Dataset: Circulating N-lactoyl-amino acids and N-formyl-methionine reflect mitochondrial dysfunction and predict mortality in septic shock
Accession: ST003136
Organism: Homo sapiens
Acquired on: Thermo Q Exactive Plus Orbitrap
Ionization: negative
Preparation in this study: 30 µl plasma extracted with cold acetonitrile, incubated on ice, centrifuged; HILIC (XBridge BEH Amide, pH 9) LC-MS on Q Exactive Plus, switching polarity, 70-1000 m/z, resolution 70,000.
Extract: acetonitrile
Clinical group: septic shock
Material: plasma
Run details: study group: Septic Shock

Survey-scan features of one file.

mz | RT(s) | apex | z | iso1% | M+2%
218.104 | 262 | 5.8e6 | 1 | 10 | -
147.066 | 262 | 1.4e6 | 1 | 8 | -
959.871 | 262 | 1.3e6 | 1 | 23 | 6
146.046 | 263 | 1.8e6 | 1 | 5 | -
269.140 | 263 | 1.5e6 | 1 | 14 | -
119.035 | 264 | 7.4e7 | 1 | 5 | 1
149.046 | 264 | 4.2e6 | 1 | 5 | 1
89.025 | 265 | 4.1e7 | - | - | -
130.087 | 266 | 2.9e7 | 1 | 7 | -
128.072 | 268 | 1.7e6 | 1 | 7 | 11
160.062 | 270 | 1.1e7 | 1 | 7 | 1
151.061 | 271 | 5.2e6 | 1 | 5 | 1
141.017 | 271 | 5.0e6 | - | - | -
75.009 | 271 | 1.3e6 | - | - | -
144.067 | 272 | 7.6e6 | 1 | 7 | -
256.060 | 272 | 3.9e6 | 1 | 9 | 33
187.038 | 272 | 1.8e6 | 1 | 5 | 31
260.024 | 272 | 1.4e6 | - | - | -
130.051 | 272 | 1.4e6 | 1 | 7 | -
148.044 | 274 | 1.7e7 | - | - | -
116.035 | 274 | 4.4e6 | 1 | 5 | -
146.046 | 274 | 1.7e6 | 1 | 5 | 7
279.089 | 274 | 1.1e6 | 1 | 9 | -
75.009 | 275 | 7.0e6 | 1 | 2 | 1
144.030 | 276 | 5.0e6 | - | - | -
126.020 | 276 | 3.3e6 | 1 | 5 | -
151.007 | 277 | 5.6e6 | 1 | 5 | 5
147.030 | 277 | 1.2e6 | 1 | 5 | -
394.029 | 278 | 8.3e6 | 1 | 15 | 8
350.039 | 278 | 6.6e6 | 1 | 12 | 8
454.050 | 278 | 4.7e6 | 1 | 17 | 8
239.025 | 278 | 4.5e6 | 1 | 9 | 4
171.041 | 278 | 2.9e6 | 1 | 7 | 1
129.019 | 278 | 1.3e6 | 1 | 7 | -
176.093 | 280 | 3.2e6 | 1 | 7 | -
154.062 | 281 | 1.4e6 | 1 | 7 | -
226.058 | 285 | 1.7e6 | 1 | 7 | -
199.098 | 285 | 1.7e6 | 1 | 11 | -
182.032 | 287 | 1.1e8 | 1 | 5 | 1
139.026 | 287 | 1.5e7 | 1 | 4 | 1
165.005 | 287 | 1.2e7 | 1 | 5 | 1
96.021 | 287 | 3.2e6 | 1 | 3 | -
183.029 | 287 | 2.1e6 | 1 | 5 | -
180.067 | 288 | 5.9e7 | 1 | 10 | 1
958.886 | 288 | 1.8e6 | 1 | 26 | 6
387.053 | 288 | 1.7e6 | 1 | 11 | -
215.033 | 289 | 2.2e6 | 1 | 6 | 34
199.969 | 291 | 7.8e6 | 1 | 3 | 8
116.072 | 292 | 5.1e7 | 1 | 5 | -
146.046 | 292 | 1.8e7 | 1 | 6 | 1
271.004 | 292 | 2.5e6 | - | - | -
900.862 | 292 | 1.5e6 | 1 | 20 | 8
128.035 | 294 | 4.8e7 | 1 | 6 | 1
79.957 | 294 | 1.5e6 | - | - | -
249.022 | 295 | 5.3e6 | 1 | 4 | 9
169.062 | 296 | 3.5e6 | - | - | -
105.019 | 297 | 7.7e6 | - | - | -
293.069 | 300 | 1.2e6 | - | - | -
105.019 | 301 | 1.9e7 | 1 | 3 | 1
169.062 | 301 | 8.7e6 | 1 | 7 | -
101.025 | 301 | 1.4e6 | - | - | -
141.017 | 302 | 6.8e6 | - | - | -
180.034 | 302 | 6.1e6 | 1 | 5 | -
360.097 | 302 | 2.3e6 | 1 | 15 | -
243.124 | 302 | 1.7e6 | 1 | 14 | -
366.117 | 302 | 1.4e6 | - | - | -
349.125 | 302 | 1.4e6 | 1 | 16 | -
124.007 | 303 | 1.0e8 | 1 | 2 | 4
114.056 | 303 | 6.0e7 | 1 | 6 | -
92.035 | 303 | 2.3e7 | - | - | -
177.040 | 303 | 4.7e6 | 1 | 7 | 8
87.009 | 303 | 4.6e6 | - | - | -
287.052 | 303 | 3.9e6 | 1 | 11 | -
241.108 | 303 | 3.4e6 | 1 | 16 | -
308.099 | 303 | 1.9e6 | 1 | 14 | -
111.020 | 303 | 1.7e6 | - | - | -
187.072 | 303 | 1.6e6 | - | - | -
196.059 | 303 | 1.4e6 | - | - | -
314.119 | 303 | 1.3e6 | - | - | -
89.043 | 303 | 1.3e6 | - | - | -
215.033 | 304 | 1.1e8 | 1 | 7 | 32
221.053 | 304 | 7.2e7 | - | - | -
223.050 | 304 | 2.3e7 | - | - | -
74.024 | 304 | 1.1e7 | - | - | -
294.120 | 304 | 9.6e6 | 1 | 12 | 2
149.055 | 304 | 7.6e6 | - | - | -
300.140 | 304 | 6.4e6 | 1 | 6 | -
220.050 | 304 | 4.5e6 | - | - | -
199.098 | 304 | 3.6e6 | 1 | 11 | -
217.048 | 304 | 3.2e6 | 1 | 7 | 36
304.071 | 304 | 3.1e6 | 1 | 9 | 4
310.091 | 304 | 2.4e6 | - | - | -
175.072 | 304 | 2.3e6 | - | - | -
366.150 | 304 | 2.0e6 | 1 | 13 | -
141.067 | 304 | 1.8e6 | - | - | -
171.078 | 304 | 1.7e6 | 1 | 8 | -
351.141 | 304 | 1.6e6 | - | - | -
222.047 | 304 | 1.4e6 | - | - | -
132.067 | 304 | 1.2e6 | - | - | -
201.113 | 304 | 1.2e6 | - | - | -
321.130 | 304 | 1.1e6 | - | - | -
242.052 | 304 | 1.1e6 | - | - | -
89.025 | 305 | 4.3e7 | - | - | -
184.098 | 305 | 1.5e7 | 1 | 9 | -
143.035 | 305 | 1.2e7 | - | - | -
181.072 | 305 | 1.1e7 | 1 | 7 | -
373.125 | 305 | 6.0e6 | 1 | 8 | -
367.105 | 305 | 4.9e6 | 1 | 13 | 3
364.162 | 305 | 4.7e6 | 1 | 16 | -
136.052 | 305 | 3.3e6 | - | - | -
370.181 | 305 | 3.2e6 | 1 | 12 | -
360.131 | 305 | 3.0e6 | 1 | 20 | -
153.092 | 305 | 1.5e6 | 1 | 13 | -
372.130 | 305 | 1.4e6 | - | - | -
366.109 | 305 | 1.2e6 | - | - | -
175.025 | 305 | 1.2e6 | - | - | -
132.030 | 306 | 2.9e7 | 1 | 4 | 1
71.014 | 306 | 1.8e7 | - | - | -
141.017 | 306 | 7.2e6 | - | - | -
85.030 | 306 | 4.0e6 | - | - | -
114.020 | 306 | 3.9e6 | 1 | 4 | -
319.115 | 306 | 3.2e6 | 1 | 13 | -
379.146 | 306 | 1.7e6 | - | - | -
155.046 | 308 | 2.6e7 | 1 | 7 | 1
159.077 | 308 | 1.3e7 | 1 | 7 | -
75.009 | 308 | 3.5e6 | - | - | -
139.051 | 308 | 2.4e6 | - | - | -
339.141 | 308 | 2.0e6 | 1 | 20 | -
325.135 | 308 | 1.8e6 | - | - | -
196.073 | 308 | 1.4e6 | - | - | -
117.019 | 308 | 1.4e6 | - | - | -
345.161 | 308 | 1.3e6 | - | - | -
149.045 | 309 | 2.7e7 | 1 | 5 | 1
311.110 | 309 | 1.1e7 | 1 | 11 | 3
131.046 | 309 | 9.3e6 | 1 | 6 | 5
317.130 | 309 | 7.3e6 | 1 | 4 | -
197.082 | 309 | 6.3e6 | 1 | 12 | -
88.041 | 309 | 6.0e6 | - | - | -
95.014 | 309 | 2.6e6 | 1 | 6 | -
342.123 | 309 | 1.8e6 | 1 | 13 | -
135.030 | 310 | 3.7e8 | 1 | 0 | 1
179.056 | 310 | 9.4e7 | 1 | 7 | 1
185.076 | 310 | 6.2e7 | - | - | -
113.024 | 310 | 3.3e7 | 1 | 6 | 1
92.035 | 310 | 3.3e7 | - | - | -
119.035 | 310 | 2.1e7 | 1 | 5 | 1
136.033 | 310 | 1.7e7 | - | - | -
123.048 | 310 | 1.3e7 | - | - | -
167.066 | 310 | 1.2e7 | - | - | -
239.077 | 310 | 1.2e7 | 1 | 9 | -
149.055 | 310 | 9.6e6 | - | - | -
245.097 | 310 | 8.7e6 | 1 | 2 | 2
131.035 | 310 | 6.0e6 | 1 | 6 | -
222.062 | 310 | 4.0e6 | 1 | 8 | -
184.073 | 310 | 3.9e6 | - | - | -
315.093 | 310 | 3.6e6 | 1 | 11 | -
365.139 | 310 | 3.5e6 | - | - | -
228.082 | 310 | 2.8e6 | - | - | -
173.057 | 310 | 2.7e6 | 1 | 7 | -
321.113 | 310 | 2.5e6 | 1 | 6 | -
154.062 | 310 | 2.4e6 | - | - | -
310.097 | 310 | 2.3e6 | - | - | -
72.993 | 310 | 1.9e6 | - | - | -
775.847 | 310 | 1.8e6 | 1 | 21 | -
100.031 | 310 | 1.6e6 | - | - | -
316.117 | 310 | 1.2e6 | - | - | -
89.025 | 311 | 4.9e7 | 1 | 4 | 2
71.014 | 311 | 2.3e7 | 1 | 4 | 3
101.025 | 311 | 2.3e7 | 1 | 4 | 2
118.041 | 311 | 2.2e7 | - | - | -
74.024 | 311 | 1.9e7 | - | - | -
245.078 | 311 | 1.9e7 | 1 | 10 | 2
161.046 | 311 | 1.8e7 | 1 | 8 | -
143.035 | 311 | 1.5e7 | 1 | 7 | 1
105.038 | 311 | 1.3e7 | - | - | -
87.009 | 311 | 7.0e6 | 1 | 3 | 4
85.030 | 311 | 4.7e6 | 1 | 5 | 17
90.019 | 311 | 4.2e6 | - | - | -
136.052 | 311 | 3.7e6 | - | - | -
368.049 | 311 | 2.8e6 | - | - | -
359.120 | 311 | 2.6e6 | - | - | -
425.141 | 311 | 2.1e6 | 1 | 17 | -
125.024 | 311 | 1.4e6 | - | - | -
431.161 | 311 | 1.4e6 | - | - | -
371.160 | 311 | 1.3e6 | - | - | -
117.038 | 311 | 1.1e6 | - | - | -
114.056 | 312 | 2.9e6 | - | - | -
95.014 | 312 | 2.5e6 | - | - | -
74.024 | 313 | 1.1e7 | - | - | -
102.056 | 313 | 6.4e6 | 1 | 5 | 4
116.929 | 315 | 1.4e6 | - | - | -
167.021 | 316 | 2.0e8 | 1 | 6 | 1
165.005 | 316 | 1.4e7 | 1 | 5 | 9
166.013 | 316 | 9.1e6 | 1 | 13 | 30
183.016 | 316 | 6.6e6 | 1 | 4 | -
256.991 | 316 | 4.0e6 | - | - | -
145.014 | 316 | 3.7e6 | 1 | 4 | -
315.042 | 316 | 3.0e6 | 1 | 9 | -
303.058 | 316 | 2.6e6 | 1 | 8 | -
323.079 | 316 | 1.2e6 | - | - | -
245.043 | 316 | 1.1e6 | - | - | -
335.050 | 317 | 8.5e7 | 1 | 10 | 1
357.031 | 317 | 3.8e6 | 1 | 10 | -
347.085 | 317 | 2.4e6 | - | - | -
181.000 | 317 | 1.9e6 | - | - | -
149.055 | 317 | 1.8e6 | - | - | -
215.092 | 322 | 2.6e6 | 1 | 10 | -
149.046 | 323 | 4.3e6 | 1 | 5 | -
185.082 | 323 | 3.8e6 | 1 | 10 | -
155.046 | 324 | 3.2e6 | 1 | 6 | -
165.040 | 325 | 4.1e6 | 1 | 6 | -
83.025 | 325 | 1.2e6 | 1 | 3 | -
217.108 | 325 | 1.2e6 | - | - | -
89.025 | 326 | 6.4e6 | - | - | -
158.970 | 326 | 1.6e6 | 1 | 6 | 12
71.014 | 326 | 1.2e6 | - | - | -
200.033 | 328 | 1.8e6 | 1 | 8 | -
91.051 | 329 | 5.4e6 | - | - | -
142.975 | 329 | 2.9e6 | 1 | 7 | 9
114.980 | 329 | 2.7e6 | 1 | 3 | -
205.989 | 329 | 1.6e6 | - | - | -
137.996 | 329 | 1.5e6 | - | - | -
294.903 | 329 | 1.5e6 | 1 | 6 | 24
506.888 | 329 | 1.4e6 | 1 | 10 | 35
156.991 | 330 | 2.8e8 | 1 | 4 | 7
352.945 | 330 | 2.4e7 | 1 | 9 | 20
254.968 | 330 | 1.3e7 | 1 | 7 | 15
450.922 | 330 | 1.1e7 | 1 | 12 | 28
139.976 | 330 | 5.9e6 | 1 | 3 | 7
310.934 | 330 | 3.9e6 | 1 | 7 | 22
548.899 | 330 | 3.9e6 | 1 | 14 | 35
408.911 | 330 | 3.3e6 | 1 | 9 | 27
646.876 | 330 | 1.6e6 | 1 | 14 | 30
91.051 | 331 | 5.1e7 | - | - | -
130.051 | 331 | 3.3e6 | 1 | 5 | -
482.959 | 331 | 1.6e6 | 1 | 7 | 32
479.948 | 331 | 1.6e6 | 1 | 12 | 28
228.028 | 331 | 1.2e6 | - | - | -
189.027 | 332 | 3.7e7 | 1 | 2 | 7
186.017 | 332 | 3.2e7 | 1 | 5 | 7
218.054 | 332 | 1.4e7 | 1 | 4 | 8
221.064 | 332 | 8.0e6 | - | - | -
215.044 | 332 | 6.9e6 | 1 | 6 | 6
384.982 | 332 | 3.0e6 | 1 | 8 | 22
381.972 | 332 | 3.0e6 | 1 | 9 | 18
287.005 | 332 | 1.6e6 | - | - | -
283.994 | 332 | 1.5e6 | 1 | 8 | 16
88.041 | 333 | 7.6e7 | 1 | 3 | 2
139.976 | 333 | 4.4e6 | - | - | -
228.039 | 335 | 3.5e7 | 1 | 7 | 7
130.062 | 335 | 2.9e7 | 1 | 5 | -
260.076 | 335 | 7.4e6 | 1 | 4 | 8
257.066 | 335 | 6.9e6 | 1 | 7 | 6
299.088 | 335 | 5.0e6 | 1 | 9 | 7
326.016 | 335 | 3.6e6 | 1 | 8 | 14
423.993 | 335 | 3.5e6 | 1 | 10 | 19
168.018 | 335 | 1.8e6 | - | - | -
521.970 | 335 | 1.6e6 | 1 | 13 | 28
112.052 | 335 | 1.4e6 | - | - | -
265.995 | 335 | 1.3e6 | - | - | -
168.078 | 335 | 1.3e6 | 1 | 9 | -
156.985 | 336 | 1.7e6 | - | - | -
156.999 | 336 | 1.6e6 | - | - | -
145.062 | 337 | 2.1e6 | 1 | 6 | -
137.996 | 337 | 1.5e6 | 1 | 6 | 9
201.125 | 337 | 1.2e6 | - | - | -
92.035 | 338 | 2.0e6 | - | - | -
216.028 | 339 | 1.0e7 | 1 | 7 | 8
165.040 | 339 | 8.1e6 | 1 | 6 | -
173.093 | 339 | 7.5e6 | 1 | 7 | -
248.065 | 339 | 3.2e6 | - | - | -
245.055 | 339 | 2.9e6 | - | - | -
287.076 | 339 | 1.9e6 | 1 | 8 | -
155.046 | 339 | 1.5e6 | - | - | -
118.051 | 340 | 7.7e7 | 1 | 4 | 1
275.065 | 340 | 1.4e7 | 1 | 7 | 6
220.119 | 340 | 8.9e6 | 1 | 10 | -
298.114 | 340 | 8.7e6 | 1 | 11 | 2
195.051 | 340 | 8.1e6 | 1 | 7 | -
304.135 | 340 | 5.2e6 | - | - | -
146.082 | 340 | 4.8e6 | 1 | 6 | -
229.176 | 340 | 3.0e6 | 1 | 9 | -
72.009 | 340 | 1.5e6 | - | - | -
152.120 | 340 | 1.3e6 | 1 | 5 | -
101.025 | 342 | 5.5e6 | 1 | 5 | -
74.025 | 342 | 3.3e6 | - | - | -
182.970 | 342 | 1.3e6 | - | - | -
117.019 | 342 | 1.2e6 | - | - | -
127.051 | 343 | 2.7e7 | 1 | 6 | 1
145.014 | 343 | 1.3e7 | 1 | 6 | -
135.030 | 343 | 4.9e6 | - | - | -
161.045 | 343 | 3.7e6 | 1 | 7 | -
315.042 | 343 | 2.1e6 | 1 | 10 | -
225.028 | 343 | 2.0e6 | - | - | -
825.976 | 344 | 1.6e6 | - | - | -
259.091 | 344 | 1.5e6 | - | - | -
83.025 | 344 | 1.4e6 | - | - | -
182.032 | 344 | 1.3e6 | - | - | -
200.054 | 345 | 1.6e7 | 1 | 7 | -
158.034 | 345 | 1.2e7 | - | - | -
76.032 | 345 | 5.5e6 | - | - | -
209.054 | 345 | 4.8e6 | 1 | 8 | -
170.043 | 345 | 1.9e6 | - | - | -
238.994 | 345 | 1.4e6 | - | - | -
119.017 | 345 | 1.2e6 | - | - | -
173.053 | 345 | 1.2e6 | - | - | -
156.028 | 346 | 2.1e7 | 1 | 5 | -
320.997 | 346 | 4.3e6 | 1 | 8 | 6
403.000 | 346 | 4.1e6 | 1 | 13 | 7
320.034 | 346 | 4.1e6 | - | - | -
402.037 | 346 | 3.5e6 | 1 | 13 | -
485.003 | 346 | 3.1e6 | 1 | 11 | 8
238.031 | 346 | 2.3e6 | - | - | -
322.041 | 346 | 2.2e6 | - | - | -
484.040 | 346 | 2.0e6 | 1 | 13 | -
240.038 | 346 | 1.3e6 | - | - | -
127.001 | 347 | 6.1e6 | - | - | -
567.006 | 347 | 1.8e6 | 1 | 17 | 8
649.009 | 347 | 1.5e6 | 1 | 18 | -
404.044 | 347 | 1.5e6 | - | - | -
486.047 | 347 | 1.3e6 | - | - | -
566.043 | 347 | 1.2e6 | - | - | -
141.023 | 349 | 5.3e6 | - | - | -
305.023 | 350 | 1.6e8 | - | - | -
551.032 | 350 | 3.2e7 | - | - | -
389.031 | 350 | 2.5e6 | - | - | -
797.042 | 350 | 2.5e6 | 1 | 25 | 7
291.008 | 350 | 2.3e6 | 1 | 9 | -
373.010 | 350 | 1.7e6 | 1 | 9 | -
206.005 | 350 | 1.5e6 | - | - | -
903.006 | 350 | 1.3e6 | 1 | 26 | -
553.037 | 350 | 1.3e6 | 1 | 17 | -
879.044 | 350 | 1.2e6 | - | - | -
141.017 | 351 | 7.7e8 | 1 | 5 | 1
223.020 | 351 | 1.1e8 | 1 | 7 | 1
124.002 | 351 | 2.4e7 | 1 | 4 | -
715.039 | 351 | 7.9e6 | 1 | 20 | 7
307.028 | 351 | 3.1e6 | - | - | -
117.019 | 352 | 1.9e6 | - | - | -
288.008 | 352 | 1.7e6 | 1 | 12 | -
141.073 | 353 | 3.6e6 | - | - | -
140.962 | 353 | 2.8e6 | 1 | 6 | -
145.062 | 354 | 3.5e7 | 1 | 6 | -
227.065 | 354 | 3.0e7 | 1 | 8 | 1
309.068 | 354 | 9.6e6 | 1 | 11 | 2
391.071 | 354 | 7.8e6 | 1 | 12 | -
473.074 | 354 | 5.2e6 | 1 | 13 | -
555.077 | 354 | 3.1e6 | 1 | 17 | -
167.044 | 354 | 1.9e6 | - | - | -
637.081 | 354 | 1.7e6 | 1 | 26 | -
249.047 | 354 | 1.5e6 | - | - | -
413.053 | 354 | 1.2e6 | - | - | -
719.083 | 354 | 1.2e6 | - | - | -
154.062 | 358 | 4.9e6 | 1 | 7 | -
236.065 | 358 | 2.4e6 | 1 | 11 | -
189.048 | 359 | 6.8e6 | 1 | 2 | -
186.038 | 359 | 4.8e6 | 1 | 7 | -
107.045 | 359 | 4.1e6 | - | - | -
104.036 | 359 | 2.7e6 | - | - | -
271.052 | 359 | 1.2e6 | - | - | -
353.055 | 359 | 1.2e6 | - | - | -
141.072 | 360 | 2.4e6 | - | - | -
213.049 | 361 | 3.6e6 | 1 | 9 | -
131.046 | 361 | 3.2e6 | - | - | -
141.010 | 361 | 2.3e6 | - | - | -
141.037 | 361 | 1.1e6 | - | - | -
193.035 | 363 | 2.1e6 | - | - | -
215.067 | 363 | 2.0e6 | - | - | -
146.046 | 366 | 1.2e6 | - | - | -
256.092 | 367 | 1.4e6 | - | - | -
140.963 | 368 | 2.7e6 | - | - | -
141.073 | 369 | 2.8e6 | - | - | -
99.007 | 372 | 1.4e7 | - | - | -
141.024 | 372 | 4.9e6 | - | - | -
141.026 | 372 | 2.0e6 | - | - | -
140.999 | 372 | 1.1e6 | - | - | -
387.027 | 373 | 1.1e8 | 1 | 12 | -
469.029 | 373 | 6.0e7 | 1 | 14 | 3
142.020 | 373 | 3.3e7 | - | - | -
306.027 | 373 | 1.5e7 | - | - | -
633.035 | 373 | 1.5e7 | 1 | 20 | -
263.013 | 373 | 1.0e7 | 1 | 7 | 2
427.019 | 373 | 7.0e6 | 1 | 13 | 3
143.021 | 373 | 6.8e6 | - | - | -
574.993 | 373 | 6.7e6 | 1 | 13 | 4
656.997 | 373 | 5.8e6 | 1 | 16 | 3
141.011 | 373 | 5.3e6 | - | - | -
552.036 | 373 | 5.1e6 | - | - | -
141.012 | 373 | 4.7e6 | - | - | -
509.021 | 373 | 4.6e6 | 1 | 13 | -
739.000 | 373 | 3.7e6 | - | - | -
797.041 | 373 | 2.8e6 | 1 | 24 | -
821.003 | 373 | 2.3e6 | 1 | 21 | -
903.005 | 373 | 1.7e6 | - | - | -
879.044 | 373 | 1.4e6 | 1 | 27 | -
615.995 | 373 | 1.4e6 | 2 | 42 | -
591.025 | 373 | 1.4e6 | 1 | 25 | -
370.011 | 373 | 1.3e6 | - | - | -
305.042 | 373 | 1.2e6 | - | - | -
181.009 | 374 | 1.7e7 | 1 | 5 | 1
